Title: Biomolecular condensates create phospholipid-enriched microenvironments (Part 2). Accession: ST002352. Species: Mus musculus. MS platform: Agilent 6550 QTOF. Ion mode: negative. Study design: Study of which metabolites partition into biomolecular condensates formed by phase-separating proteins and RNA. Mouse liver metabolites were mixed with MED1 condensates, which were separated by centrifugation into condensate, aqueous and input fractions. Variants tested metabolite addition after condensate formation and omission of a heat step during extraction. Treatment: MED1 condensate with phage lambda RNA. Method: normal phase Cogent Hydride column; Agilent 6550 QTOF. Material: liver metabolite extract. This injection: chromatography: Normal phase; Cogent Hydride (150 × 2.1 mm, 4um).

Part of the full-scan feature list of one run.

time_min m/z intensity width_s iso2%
1.39 403.334 1.1e5 4 -
1.39 259.011 6.8e4 29 -
1.39 375.303 4.9e4 3 -
1.41 319.241 6.6e5 5 33
1.41 561.488 3.2e5 4 -
1.41 519.252 1.3e5 6 40
1.41 207.139 6.1e4 5 -
1.41 559.470 5.8e4 3 -
1.41 356.138 5.1e4 5 -
1.42 34.968 8.0e5 6 -
1.42 255.234 5.5e5 4 -
1.42 283.265 4.0e5 4 -
1.42 36.965 3.3e5 7 -
1.42 317.225 1.8e5 4 -
1.42 281.249 9.8e4 4 -
1.42 292.213 6.7e4 4 -
1.42 253.218 6.2e4 4 -
1.44 410.222 2.6e6 5 31
1.44 165.980 2.5e5 6 10
1.44 393.277 1.8e5 6 38
1.44 437.241 1.8e5 7 -
1.44 289.194 7.7e4 4 -
1.45 242.177 3.8e5 5 -
1.45 271.228 1.3e5 3 -
1.45 372.304 1.1e5 5 34
1.45 278.153 9.7e4 6 39
1.45 365.246 9.0e4 6 -
1.45 333.220 7.5e4 4 -
1.45 299.259 7.4e4 4 -
1.47 293.177 4.1e5 5 -
1.47 329.153 1.3e5 5 -
1.47 236.106 5.4e4 5 -
1.50 421.154 1.6e5 5 38
1.52 514.284 3.6e5 4 -
1.52 404.294 2.0e5 12 37
1.52 388.298 8.3e4 6 33
1.54 418.273 1.1e5 9 -
1.55 398.291 7.1e4 4 -
1.55 153.005 6.6e4 5 -
1.57 420.288 2.5e5 9 35
